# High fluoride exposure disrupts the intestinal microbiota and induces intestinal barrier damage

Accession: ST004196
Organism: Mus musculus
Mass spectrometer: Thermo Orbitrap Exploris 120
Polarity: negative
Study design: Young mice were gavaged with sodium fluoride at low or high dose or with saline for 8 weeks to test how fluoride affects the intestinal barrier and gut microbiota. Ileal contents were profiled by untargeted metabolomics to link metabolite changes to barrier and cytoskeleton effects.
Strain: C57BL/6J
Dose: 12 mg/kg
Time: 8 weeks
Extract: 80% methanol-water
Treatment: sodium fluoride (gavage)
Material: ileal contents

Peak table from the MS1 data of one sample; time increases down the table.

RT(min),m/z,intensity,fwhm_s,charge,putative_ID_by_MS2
1.61,89.0242,5.6e6,9,-,C3H5O3-
1.61,190.9280,3.6e6,33,-,
1.63,287.0876,6.8e7,7,1,C11H15N2O7-
1.63,241.0824,2.5e7,7,-,C10H13N2O5-
1.63,277.0590,1.6e7,7,1,
1.63,277.0855,7.4e6,5,1,
1.64,89.0242,5.4e6,2,-,C3H5O3-
1.68,89.0242,5.2e6,3,-,
1.73,89.0243,4.8e6,1,-,
1.76,89.0242,5.2e6,6,-,
1.77,304.0779,7.0e6,5,1,
1.77,279.0560,3.4e6,5,1,
1.78,310.0012,5.7e6,11,-,
1.79,429.0743,8.9e6,6,1,
1.80,164.0713,5.3e6,5,1,C9H10NO2-
1.84,89.0242,5.0e6,4,-,
1.99,89.0242,4.6e6,4,-,
1.99,309.1085,5.9e6,8,1,Glutamyltyrosine; C14H18N2O6 [M-H]-
2.02,89.0242,4.7e6,14,-,
2.16,190.9280,3.6e6,62,-,
2.26,218.1029,4.1e6,7,-,pantothenic acid; C9H17NO5 [M-H]-
2.29,89.0242,4.5e6,5,-,C3H5O3-
2.32,89.0242,4.3e6,4,-,C3H5O3-
2.37,187.8606,3.2e6,67,-,
2.38,89.0242,4.2e6,1,-,C3H5O3-
2.44,89.0243,4.2e6,1,-,C3H5O3-
2.53,89.0242,4.2e6,3,-,C3H5O3-
2.56,89.0242,4.2e6,2,-,C3H5O3-
2.60,89.0242,4.1e6,1,-,C3H5O3-
2.74,89.0242,4.3e6,4,-,C3H5O3-
2.79,89.0242,4.3e6,3,-,C3H5O3-
2.84,89.0242,4.4e6,4,-,C3H5O3-
2.88,245.1138,3.9e6,3,1,C10H17N2O5-
2.94,89.0242,4.4e6,3,-,C3H5O3-
2.98,89.0243,4.0e6,2,-,C3H5O3-
3.07,89.0242,4.3e6,8,-,C3H5O3-
3.10,259.1293,2.6e7,2,1,C11H19N2O5-
3.11,203.0821,5.6e7,2,1,
3.11,407.1713,3.3e7,2,1,C22H23N4O4-
3.11,227.1032,1.6e7,3,1,
3.11,89.0242,4.2e6,3,-,C3H5O3-
3.12,323.1340,1.5e7,2,1,C13H23O9-
3.13,198.0323,1.2e7,2,1,C9H9ClNO2-
3.14,89.0242,4.2e6,1,-,C3H5O3-
3.15,368.0977,5.5e6,2,1,C16H18NO9-
3.16,89.0242,4.3e6,1,-,C3H5O3-
3.17,259.1291,1.1e8,2,1,C11H19N2O5-
3.17,519.2659,1.2e7,2,1,C22H39N4O10-
3.17,328.1505,1.2e7,2,1,C14H22N3O6-
3.18,364.1269,3.6e6,2,1,C14H23ClN3O6-
3.18,224.0560,4.4e6,2,-,C10H10NO5-
3.19,89.0242,4.3e6,6,-,C3H5O3-
3.19,279.0980,4.5e6,2,1,Asp-Phe; C13H16N2O5 [M-H]-
3.21,443.1913,8.7e6,2,1,C21H31O10-
3.24,190.0539,1.8e7,2,1,
3.28,433.1131,4.5e6,2,1,C21H21O10-
3.28,563.1608,7.2e6,2,1,C23H31O16-
3.29,293.1136,5.5e7,2,1,
3.29,587.2348,4.3e6,1,1,C28H35N4O10-
3.29,89.0242,4.1e6,3,-,
3.30,323.1340,9.5e6,2,1,C13H23O9-
3.33,431.1186,3.8e6,2,1,Licoagroside B; C18H24O12 [M-H]-
3.35,307.0850,7.5e6,3,1,C12H19O7S-
3.36,206.0454,3.0e7,2,1,
3.38,425.1015,3.8e6,3,1,C18H21N2O8S-
3.42,387.1650,4.9e6,2,1,C18H27O9-
3.42,565.2493,4.7e6,2,1,C25H41O14-
3.43,273.0068,2.1e7,4,1,C10H9O7S-
3.43,332.1245,8.4e6,2,1,
3.44,89.0242,4.1e6,3,-,C3H5O3-
3.46,305.0693,1.8e7,3,1,C12H17O7S-
3.46,563.1396,8.8e6,3,1,Isoschaftoside; C26H28O14 [M-H]-
3.46,351.0679,7.2e6,2,1,C12H19N2O6S2-
3.47,563.2334,4.1e6,2,1,
3.47,307.0849,4.1e6,3,1,C12H19O7S-
3.48,241.1188,1.7e7,2,1,C11H17N2O4-
3.48,433.1605,3.2e6,3,1,
3.50,415.1599,5.3e6,2,1,
3.53,495.1176,8.4e7,2,1,
3.53,348.0859,1.1e7,2,1,
3.53,91.0035,5.0e6,118,-,
3.53,461.1076,5.3e7,2,1,
3.53,451.0790,4.2e6,3,1,C21H20ClO9-
3.54,429.0816,2.1e7,2,1,C21H17O10-
3.54,89.0242,4.4e6,4,-,C3H5O3-
3.55,241.1188,1.7e7,2,1,C11H17N2O4-
3.55,491.1185,8.0e6,2,1,
3.56,459.0922,5.8e6,2,1,C22H19O11-
3.57,366.1185,3.2e6,2,1,C17H20NO8-
3.58,436.2232,1.9e7,2,1,
3.58,482.2287,3.3e6,2,1,
3.58,371.0974,3.5e6,2,1,6-(3-benzoyloxy-2-hydroxypropoxy)-3;4;5-trihydroxyoxane-2-carboxylic acid; C16H20O10 [M-H]-
3.59,438.0967,1.2e7,3,1,
3.59,291.0650,7.5e6,3,1,C10H15N2O6S-
3.60,401.1809,3.1e6,2,1,
3.64,190.0505,7.1e6,2,1,C10H8NO3-
3.65,656.2956,5.3e7,2,2,
3.65,679.2986,9.1e6,2,2,
3.65,347.1337,3.7e6,2,1,C15H23O9-
3.66,514.2834,3.4e6,3,1,
3.67,671.3012,5.4e6,2,2,
3.67,648.2986,4.7e6,2,2,
3.67,527.0855,4.2e6,4,1,C22H23O13S-
3.67,283.0816,1.9e7,2,1,P-cresol glucuronide; C13H16O7 [M-H]-
3.67,89.0242,4.1e6,26,-,C3H5O3-
3.71,253.0500,6.5e7,2,1,
3.71,457.1129,1.5e7,2,1,
3.71,283.0605,1.2e7,2,1,
3.71,503.1185,6.9e6,3,1,
3.71,349.1494,5.5e6,2,1,C15H25O9-
3.71,361.2221,3.6e6,3,1,C18H33O7-
3.71,537.0795,3.5e6,2,1,
3.72,91.0035,4.9e6,7,-,
3.73,641.2906,4.2e6,2,2,
3.73,575.2697,1.9e7,2,2,
3.73,467.0740,4.2e6,2,1,
3.74,477.1026,4.7e7,2,1,
3.75,445.0764,2.1e7,3,1,
3.76,560.2648,4.5e6,2,2,
3.77,447.0927,8.0e6,2,1,
3.78,217.1076,3.6e6,2,1,C10H17O5-
3.78,385.1857,8.7e6,2,1,C19H29O8-
3.79,387.2013,2.3e7,2,1,
3.80,500.2672,2.2e8,3,1,
3.81,91.0035,5.7e6,5,-,
3.81,220.0610,4.8e6,2,1,C11H10NO4-
3.81,676.3357,1.4e7,4,1,
3.81,700.3037,7.0e6,2,2,
3.81,560.2647,4.7e6,2,2,
3.81,677.3015,4.0e7,2,2,
3.82,514.2832,7.5e7,4,1,
3.82,525.2695,3.1e6,2,1,
3.83,271.1081,1.2e7,3,1,
3.83,692.3043,3.7e6,2,2,
3.83,669.3037,3.5e6,2,2,
3.83,307.0847,3.3e6,3,1,
3.85,526.2469,4.0e6,6,1,
3.85,512.2674,8.2e7,3,1,
3.86,417.1178,3.6e7,2,1,C21H21O9-
3.86,674.3199,7.4e6,4,1,
3.86,333.0065,6.6e7,4,1,C15H9O7S-
3.87,530.2776,3.5e8,4,1,
3.87,533.2778,5.0e6,4,1,
3.88,269.0448,7.3e7,3,1,
3.88,519.1135,4.5e6,3,1,
3.88,517.0977,4.3e6,3,1,
3.88,528.2625,3.0e7,13,1,
3.88,363.0168,2.0e7,5,1,C16H11O8S-
3.88,473.1078,1.4e7,2,1,C23H21O11-
3.89,596.2749,1.2e7,3,2,
3.90,91.0034,5.3e6,13,-,
3.90,660.3406,1.6e7,3,1,
3.90,524.2983,3.8e6,23,-,LPS 18:0; C24H48NO9P [M-H]-
3.91,385.1856,3.3e6,2,1,C19H29O8-
3.91,498.2519,1.5e7,3,1,
3.92,581.2697,4.1e6,2,2,
3.92,294.6005,3.0e7,5,2,
3.92,297.0972,1.1e7,2,1,
3.93,243.1231,4.6e6,2,-,4-Oxododecanedioic acid; C12H20O5 [M-H]-
3.93,343.2115,3.7e6,2,1,C18H31O6-
3.94,296.6162,5.9e6,8,-,
3.97,514.2431,2.4e7,5,-,
3.97,187.0971,3.1e6,2,-,Azelaic acid; C9H16O4 [M-H]-
3.99,510.2520,2.1e8,3,1,
4.01,517.2821,6.8e7,6,-,
4.01,514.2822,5.3e9,6,1,
4.01,514.5761,4.7e6,6,-,
4.01,128.5687,3.9e6,7,-,
4.01,128.8227,3.3e6,5,-,
4.02,676.3354,6.7e7,3,1,
4.02,128.5721,1.1e7,6,-,
4.02,513.9777,7.1e6,1,-,
4.02,518.2835,1.4e7,6,-,
4.02,515.2456,9.5e6,5,-,
4.02,515.3365,1.0e7,6,-,
4.02,484.2736,6.1e6,3,-,
4.03,836.3323,8.1e6,3,1,
4.03,547.2937,3.1e6,3,-,
4.03,321.0429,6.5e7,6,1,C15H13O6S-
4.03,483.2350,9.6e6,5,-,
4.06,834.3184,4.4e6,4,1,
4.08,862.2773,3.8e6,3,-,
4.08,512.2670,4.0e9,4,1,
4.08,337.0380,1.3e7,5,1,C15H13O7S-
4.08,128.0681,8.6e6,4,-,
4.09,351.0532,4.4e7,4,1,C16H15O7S-
4.09,349.0012,3.9e7,6,1,C15H9O8S-
4.09,864.3298,4.7e6,3,-,
4.09,592.2250,3.1e6,13,-,
4.10,512.5624,3.5e6,2,-,
4.11,513.3104,3.3e6,3,-,
4.11,613.1959,3.2e6,3,-,
4.12,612.1935,7.3e6,4,-,
4.16,253.0500,8.1e6,2,1,
4.16,469.2798,3.7e6,4,1,
4.16,295.6084,2.9e7,7,2,
4.16,197.8075,3.8e6,3,-,
4.17,195.8104,3.2e6,4,-,
4.17,207.9937,8.7e6,8,-,
4.17,524.2982,3.7e6,5,1,LPS 18:0; C24H48NO9P [M-H]-
